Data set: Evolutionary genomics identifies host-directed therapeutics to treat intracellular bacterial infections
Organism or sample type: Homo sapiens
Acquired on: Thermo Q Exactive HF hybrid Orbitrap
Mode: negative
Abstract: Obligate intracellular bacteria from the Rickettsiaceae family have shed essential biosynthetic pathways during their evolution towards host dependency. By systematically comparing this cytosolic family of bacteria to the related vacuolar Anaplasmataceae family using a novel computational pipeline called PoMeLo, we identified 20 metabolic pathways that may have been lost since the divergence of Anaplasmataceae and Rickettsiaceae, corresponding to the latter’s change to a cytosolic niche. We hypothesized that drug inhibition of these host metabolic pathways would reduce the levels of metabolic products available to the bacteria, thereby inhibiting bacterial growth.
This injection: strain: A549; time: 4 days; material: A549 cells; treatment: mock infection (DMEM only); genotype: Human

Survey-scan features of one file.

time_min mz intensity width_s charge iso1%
2.16 103.9200 5.3e5 10 - -
2.16 241.9686 3.6e5 15 - -
2.16 253.8429 2.9e5 15 - -
2.16 232.8587 2.6e5 26 - -
2.16 303.8868 1.8e5 11 - -
2.16 247.8534 1.5e5 19 - -
2.16 176.8368 1.3e5 13 - -
2.16 162.9137 1.3e5 12 - -
2.16 197.0428 1.0e5 13 - -
2.17 115.9206 1.1e6 37 - -
2.17 226.8240 9.9e5 21 - -
2.17 134.8946 8.4e5 21 - -
2.17 276.8677 7.8e5 15 - -
2.17 309.8602 4.2e5 20 - -
2.17 153.8685 3.6e5 42 - -
2.17 241.8330 3.1e5 7 - -
2.17 136.8915 2.8e5 29 - -
2.17 265.9121 2.3e5 17 - -
2.17 269.9065 1.2e5 12 - -
2.17 135.8947 1.1e5 18 - -
2.17 159.8867 1.3e5 19 - -
2.19 161.9135 9.8e5 20 - -
2.19 148.9701 1.5e5 23 - -
2.21 62.9853 3.1e5 29 - -
2.21 286.8967 1.4e5 28 - -
2.21 304.0786 3.8e5 6 - -
2.21 278.8649 2.5e5 17 - -
2.21 90.9883 2.1e5 5 - -
2.22 103.9200 4.8e5 5 - -
2.22 162.9398 3.7e5 32 - -
2.23 91.0193 2.4e5 4 - -
2.24 241.8262 2.1e5 6 - -
2.24 228.8209 1.1e5 8 - -
2.25 131.0349 3.0e5 13 - -
2.25 241.9652 2.3e5 5 - -
2.25 220.8345 2.2e5 21 - -
2.25 213.8891 1.9e5 4 - -
2.25 87.0451 1.9e5 13 - -
2.25 342.0767 1.4e5 10 - -
2.25 215.8861 1.4e5 3 - -
2.25 180.0335 1.1e5 8 - -
2.27 355.9706 1.3e5 8 - -
2.27 214.9368 1.0e5 7 - -
2.28 292.0245 2.4e5 9 - -
2.28 89.0244 1.3e6 4 - -
2.28 87.0088 5.4e5 35 - -
2.29 114.0196 2.1e5 24 - -
2.29 91.0202 2.0e5 2 - -
2.30 146.9988 1.0e5 3 - -
2.30 213.8831 1.0e5 5 - -
2.31 143.8650 1.7e5 8 - -
2.31 255.9898 1.4e5 9 - -
2.32 193.8155 3.1e5 24 - -
2.32 141.8679 2.7e5 8 - -
2.33 353.9702 1.1e5 6 - -
2.33 144.0665 2.0e5 5 - -
2.34 255.8223 1.1e6 13 - -
2.34 171.0121 7.4e5 9 1 9
2.34 201.8020 5.8e5 39 - -
2.34 259.8161 3.6e5 13 - -
2.34 185.8656 1.7e5 7 - -
2.36 89.0244 9.6e5 5 - -
2.36 91.0200 2.1e5 6 - -
2.37 259.0370 1.4e5 7 - -
2.38 257.8193 1.0e6 13 - -
2.38 119.9469 3.1e5 8 - -
2.38 316.0584 2.8e5 10 - -
2.38 157.0505 1.2e5 16 - -
2.39 121.9440 1.0e5 9 - -
2.41 103.0401 5.5e5 15 1 6
2.41 232.0181 1.3e5 27 - -
2.42 406.1477 1.0e5 9 1 22
2.44 185.0931 1.1e5 13 - -
2.45 128.0175 8.9e5 11 - -
2.45 89.0245 8.5e5 2 - -
2.45 267.0577 7.8e5 14 - -
2.45 187.0612 6.3e5 5 1 10
2.45 269.0547 2.8e5 15 - -
2.45 289.0396 2.6e5 12 1 12
2.45 299.0683 1.5e5 15 - -
2.45 221.9028 1.5e5 15 - -
2.45 94.9251 1.2e5 18 - -
2.45 102.9487 1.2e5 30 - -
2.45 153.1033 1.0e5 15 - -
2.46 140.9860 1.7e5 14 - -
2.47 190.9284 1.2e6 68 - -
2.47 146.9386 5.4e5 67 - -
2.47 158.0822 2.5e5 13 - -
2.47 172.0074 2.1e5 13 - -
2.47 291.0364 1.1e5 15 - -
2.48 197.0931 5.6e5 18 1 11
2.48 235.9261 2.4e5 71 - -
2.48 169.0176 1.0e5 10 - -
2.48 391.9227 1.0e5 14 - -
2.49 183.1293 2.3e5 2 - -
2.50 89.0244 8.8e5 3 - -
2.50 183.0380 2.8e5 2 - -
2.50 233.0767 2.2e5 22 - -
2.50 92.9280 1.7e5 21 - -
2.50 196.8113 1.2e5 22 - -
2.51 91.0200 2.1e5 5 - -
2.51 301.8261 1.1e5 10 - -
2.51 183.0725 1.6e5 5 - -
2.53 183.1268 3.5e5 4 - -
2.53 268.0603 2.5e5 12 - -
2.53 437.1526 1.0e5 9 - -
2.54 202.1085 2.4e5 16 - -
2.54 134.0141 1.5e5 5 - -
2.54 299.8290 1.0e5 9 - -
2.54 183.0352 3.2e5 4 - -
2.54 90.9873 2.1e5 5 - -
2.56 129.0557 1.2e6 5 - -
2.56 89.0245 8.6e5 15 - -
2.56 94.9950 5.4e5 16 - -
2.56 126.9358 1.8e5 11 - -
2.56 231.0446 1.2e5 11 - -
2.57 183.0379 3.2e5 4 - -
2.57 90.9881 2.2e5 3 - -
2.57 183.0731 1.6e5 9 - -
2.58 104.0208 6.0e5 5 - -
2.59 153.0669 1.6e5 10 - -
2.63 197.0567 4.9e5 10 - -
2.63 342.0878 2.3e5 8 - -
2.64 104.0208 1.1e6 3 - -
2.64 140.9860 1.7e5 23 - -
2.65 91.0194 2.4e5 6 - -
2.65 124.9817 1.4e5 11 - -
2.66 140.9938 4.7e5 35 - -
2.66 219.0100 1.8e5 37 - -
2.67 104.0209 1.2e6 5 - -
2.67 132.0156 3.5e5 6 - -
2.67 179.0144 2.4e5 36 - -
2.67 218.0663 2.2e5 19 - -
2.67 142.9907 1.7e5 25 - -
2.67 246.0613 1.4e5 13 - -
2.67 132.9234 1.3e5 64 - -
2.68 132.0382 2.7e5 6 1 16
2.68 90.9873 2.1e5 4 - -
2.70 151.0226 8.5e5 7 - -
2.70 242.0470 3.2e5 31 - -
2.70 87.0452 2.8e5 6 - -
2.70 174.9642 1.2e5 52 - -
2.71 147.0662 6.3e5 10 - -
2.71 200.0558 2.7e5 18 - -
2.71 299.9322 2.0e5 14 - -
2.72 230.0322 9.8e4 11 - -
2.73 151.0226 8.0e5 4 - -
2.73 353.0490 7.7e5 25 - -
2.73 280.0839 4.2e5 16 - -
2.73 132.0156 3.8e5 3 - -
2.73 91.0200 2.4e5 12 - -
2.73 92.9957 2.1e5 37 - -
2.73 301.9293 1.5e5 12 - -
2.73 227.0131 1.3e5 10 - -
2.73 256.9821 9.9e4 11 - -
2.73 334.9012 7.1e5 9 - -
2.73 164.8360 6.4e5 37 - -
2.73 336.8981 6.0e5 12 1 10
2.73 160.9355 4.1e5 54 - -
2.73 182.0460 2.2e5 10 - -
2.73 183.0731 1.8e5 14 - -
2.74 319.9898 1.4e5 29 - -
2.75 176.0552 3.7e5 23 - -
2.75 210.0361 1.3e5 13 - -
2.76 130.0509 1.1e6 5 - -
2.76 229.0288 9.9e5 11 - -
2.76 144.9917 6.4e5 111 - -
2.76 175.0627 6.3e5 32 - -
2.76 87.0088 3.7e5 11 - -
2.76 68.9957 3.4e5 34 - -
2.76 112.9631 1.1e5 16 - -
2.76 174.0174 1.1e5 16 - -
2.77 176.9979 3.3e5 114 - -
2.77 354.0524 1.6e5 25 - -
2.78 191.0732 6.0e5 8 1 8
2.78 203.0576 2.0e5 10 - -
2.78 189.0383 1.5e5 10 - -
2.78 145.9236 1.2e5 49 - -
2.78 205.0503 1.0e6 10 - -
2.78 343.9240 9.6e5 22 1 12
2.78 89.0245 9.0e5 10 1 5
2.78 204.0539 7.4e5 11 - -
2.78 177.0768 4.3e5 5 - -
2.78 161.0432 3.6e5 10 - -
2.78 347.9180 3.2e5 17 - -
2.78 145.0313 3.0e5 10 - -
2.78 209.0041 2.5e5 26 - -
2.78 241.0105 2.3e5 44 - -
2.78 279.0875 2.2e5 14 - -
2.78 233.0453 2.1e5 9 - -
2.78 178.0181 2.0e5 38 - -
2.78 190.0768 1.7e5 6 - -
2.78 273.0168 1.7e5 35 - -
2.78 248.0611 1.5e5 10 - -
2.78 232.0489 1.4e5 10 - -
2.78 158.8466 1.4e5 34 - -
2.78 323.0136 1.4e5 44 - -
2.78 380.1311 1.3e5 22 - -
2.78 128.9969 1.2e5 43 - -
2.78 82.9542 1.1e5 20 - -
